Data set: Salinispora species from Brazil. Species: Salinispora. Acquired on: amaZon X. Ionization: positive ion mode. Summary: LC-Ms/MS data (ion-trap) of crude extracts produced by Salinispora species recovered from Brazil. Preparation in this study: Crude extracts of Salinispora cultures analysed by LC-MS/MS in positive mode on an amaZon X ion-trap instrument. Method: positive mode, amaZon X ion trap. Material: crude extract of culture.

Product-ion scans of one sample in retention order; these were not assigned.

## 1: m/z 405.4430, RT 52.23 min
292.086 24
293.159 100
321.197 46
322.117 42
335.158 95
345.178 48
361.243 27
367.274 28
368.148 30
369.241 22

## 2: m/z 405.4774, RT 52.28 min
235.086 28
248.055 21
277.086 23
293.146 34
294.148 9
335.170 100
336.148 17
359.174 23
369.187 25
387.179 13

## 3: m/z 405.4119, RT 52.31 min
277.207 42
293.172 100
317.180 19
321.162 29
335.136 83
344.242 41
359.131 19
360.306 30
369.179 24
387.367 22

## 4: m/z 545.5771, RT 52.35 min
503.329 2
523.364 3
524.380 100
524.816 61
525.345 19
525.893 2

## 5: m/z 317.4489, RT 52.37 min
261.180 100

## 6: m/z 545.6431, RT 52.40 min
349.103 5
503.349 2
524.365 100
524.807 50
525.307 23

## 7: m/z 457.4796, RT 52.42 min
261.084 35
275.055 5
313.126 100
314.190 6
321.055 5
343.054 4
369.170 17
411.242 7
425.398 5
440.398 4

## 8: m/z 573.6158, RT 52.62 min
287.127 44
332.117 50
349.196 76
393.196 100
505.399 39
529.421 48
539.369 28
540.523 42
558.712 34
564.368 34

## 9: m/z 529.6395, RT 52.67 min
209.992 35
286.992 36
305.136 48
347.146 100
395.682 65
441.336 45
485.319 96
486.327 29
511.302 44
520.898 37

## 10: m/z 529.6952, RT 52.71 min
303.206 20
304.055 12
305.145 79
306.211 21
347.188 33
349.159 100
467.305 25
485.411 49
494.429 14
527.399 34

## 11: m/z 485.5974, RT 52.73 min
218.086 51
259.086 93
261.054 36
317.181 77
367.117 55
397.242 30
401.211 82
441.211 100
445.150 87
456.218 39

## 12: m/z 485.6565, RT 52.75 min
277.211 82
288.898 90
305.211 100
317.064 44
382.365 20
424.367 47
439.055 37
441.308 58
445.258 79
446.367 95

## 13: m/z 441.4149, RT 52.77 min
273.038 63
355.996 30
368.236 3
369.242 100
373.054 52
387.180 23
394.367 15
395.258 20
396.085 47
404.335 13

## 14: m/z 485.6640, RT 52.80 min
242.961 11
261.148 30
305.063 26
316.974 24
343.180 26
372.211 12
381.182 50
439.117 23
441.471 100
468.274 50

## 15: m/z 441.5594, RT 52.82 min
203.054 11
217.054 34
244.148 19
317.147 18
372.117 20
372.933 13
373.145 10
379.085 12
381.154 100
438.397 10

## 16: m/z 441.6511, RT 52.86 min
261.024 60
323.176 5
355.055 100
366.242 24
381.086 20
403.086 6

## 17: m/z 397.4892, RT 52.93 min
240.117 32
250.086 28
268.055 79
284.211 15
296.179 22
314.171 22
342.086 44
368.086 26
369.174 3
379.279 100

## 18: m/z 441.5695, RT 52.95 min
217.054 21
236.242 7
274.086 43
371.147 12
373.242 100
405.149 24
423.298 3
438.149 49

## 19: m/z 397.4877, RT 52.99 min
240.054 26
249.929 41
268.013 100
286.086 23
296.116 25
309.149 18
329.209 21
367.992 21
379.161 54
382.180 17

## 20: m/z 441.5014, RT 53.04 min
212.960 8
215.148 9
230.992 13
271.117 100
301.181 24
326.210 24
372.180 15
373.241 19
405.289 29
427.149 35

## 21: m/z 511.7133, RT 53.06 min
228.211 31
258.995 100
260.989 36
283.023 23
309.117 34
327.086 34
342.211 35
413.262 49
443.245 42
467.430 31

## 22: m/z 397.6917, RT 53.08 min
240.028 100
268.016 50
296.083 50
313.992 25
351.211 20
361.273 10
368.149 25
369.213 33
379.265 12
380.250 31

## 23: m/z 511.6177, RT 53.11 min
243.117 32
261.105 39
315.127 47
329.093 66
357.156 78
413.177 97
414.274 49
443.148 40
467.461 100
495.305 47

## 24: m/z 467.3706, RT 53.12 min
217.084 18
242.211 25
270.325 21
311.056 24
339.211 20
351.273 21
399.291 29
448.305 25
463.274 100
465.250 20

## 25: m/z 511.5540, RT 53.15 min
219.055 74
239.867 62
259.117 100
286.273 76
343.149 75
356.179 88
357.220 96
445.180 65
464.292 61
482.398 73

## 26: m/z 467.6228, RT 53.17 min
215.035 22
217.055 19
313.183 32
355.018 38
399.230 35
431.158 48
431.374 43
451.385 28
463.250 25
464.228 100

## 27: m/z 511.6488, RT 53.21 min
243.097 56
259.180 39
315.283 45
327.211 59
342.089 60
443.228 55
467.453 39
475.290 55
507.268 79
508.311 100

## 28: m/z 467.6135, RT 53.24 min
242.242 56
284.960 27
313.391 61
325.149 21
353.305 100
393.398 15
399.086 34
423.294 80
440.273 18
451.336 62

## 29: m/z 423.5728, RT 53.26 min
270.898 32
293.148 41
317.148 75
323.055 65
334.273 43
341.117 72
353.226 57
363.085 48
377.024 30
391.054 100

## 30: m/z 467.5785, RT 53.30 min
253.992 22
283.100 34
311.031 19
355.016 19
374.711 27
399.171 36
418.180 19
463.274 100
464.302 25
465.304 28

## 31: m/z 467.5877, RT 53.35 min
206.179 41
242.305 47
283.112 100
355.118 81
369.242 54
406.294 94
407.073 51
415.337 44
439.211 66
464.212 61

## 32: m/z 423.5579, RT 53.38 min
270.179 18
321.211 70
322.146 12
353.336 70
354.304 54
355.053 15
356.273 19
377.295 76
387.272 26
405.180 100

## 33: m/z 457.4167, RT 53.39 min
261.119 26
313.134 100
313.316 6
314.104 7
337.152 4
369.220 44
385.212 5
411.321 11
440.232 8
454.242 6

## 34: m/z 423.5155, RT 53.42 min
301.242 49
337.339 52
353.117 49
354.430 47
365.180 100
378.086 71
387.211 43
388.211 49
406.369 44
407.243 72

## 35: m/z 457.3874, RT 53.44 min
259.082 10
261.080 49
313.174 100
314.104 12
343.173 9
356.186 10
369.139 75
411.230 9
439.267 17
440.360 11

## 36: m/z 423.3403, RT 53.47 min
201.085 45
202.961 47
252.027 71
253.242 100
277.211 81
322.163 97
353.215 89
353.383 58
364.243 66
408.148 50

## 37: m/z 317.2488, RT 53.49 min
245.117 20
261.089 100
273.148 76
287.146 50

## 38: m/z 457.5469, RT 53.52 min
261.101 36
304.930 10
313.118 100
314.103 9
339.118 14
366.898 16
369.149 71
411.270 18
412.244 14
419.276 8

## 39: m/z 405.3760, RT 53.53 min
222.961 24
235.054 16
280.117 38
293.147 94
293.288 15
294.281 14
321.231 22
335.236 100
359.149 21
360.180 15

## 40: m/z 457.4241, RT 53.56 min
233.242 6
261.091 37
313.141 100
314.148 16
343.113 8
369.246 66
370.163 14
389.151 7
411.214 12
419.211 6

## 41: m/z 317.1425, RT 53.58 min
244.211 43
248.055 95
259.179 100
271.211 61
273.118 60

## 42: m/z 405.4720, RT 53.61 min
233.054 15
277.100 15
290.273 30
293.130 100
294.140 21
317.242 20
323.305 21
335.228 65
345.117 36
359.092 19

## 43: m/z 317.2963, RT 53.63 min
200.016 7
231.085 57
254.180 64
257.086 100
301.083 18

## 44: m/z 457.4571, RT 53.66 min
229.180 9
261.087 69
262.179 13
313.143 100
314.212 14
343.177 34
369.212 57
370.170 8
411.250 13
440.143 14

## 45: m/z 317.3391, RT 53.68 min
246.086 46
261.117 100

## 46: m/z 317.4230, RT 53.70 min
256.298 100

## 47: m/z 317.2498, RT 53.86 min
260.930 100

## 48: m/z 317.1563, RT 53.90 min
230.899 100
254.991 15
256.085 35
257.085 27
261.055 64
271.052 7
289.054 65

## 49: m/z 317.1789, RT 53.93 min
316.208 100

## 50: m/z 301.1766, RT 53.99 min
245.116 25
259.179 100
285.180 68

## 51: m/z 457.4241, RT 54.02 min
261.099 64
299.024 7
313.144 100
314.096 6
343.190 8
369.211 68
370.136 7
400.335 10
413.308 20
440.367 9

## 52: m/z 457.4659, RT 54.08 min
261.095 34
262.240 9
313.123 100
319.243 7
333.117 7
343.165 15
369.149 38
369.342 12
389.180 13
411.198 17

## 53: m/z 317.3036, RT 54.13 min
215.240 37
271.054 32
299.087 100
300.336 58

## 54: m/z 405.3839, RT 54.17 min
263.086 18
270.024 22
291.166 19
293.152 36
294.069 18
335.196 100
336.040 16
337.117 17
359.084 34
360.304 18

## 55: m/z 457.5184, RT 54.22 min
261.102 39
262.162 8
313.156 100
314.133 8
367.086 5
369.248 46
370.107 13
389.017 5
411.328 5
441.274 5

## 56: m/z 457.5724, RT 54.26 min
231.148 6
257.242 7
261.098 51
313.125 100
343.248 9
363.242 4
369.255 42
383.179 4
419.367 5
439.243 12

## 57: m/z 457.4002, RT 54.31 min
226.961 8
261.060 22
275.055 13
313.097 100
314.185 13
320.930 11
343.232 34
369.216 23
370.236 22
411.414 12

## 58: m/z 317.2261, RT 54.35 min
286.148 100
301.210 46

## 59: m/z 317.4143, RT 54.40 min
261.053 100

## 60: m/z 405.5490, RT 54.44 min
224.055 34
293.112 95
294.304 9
315.242 11
330.148 9
334.304 12
335.209 100
336.141 18
359.140 21
373.211 13
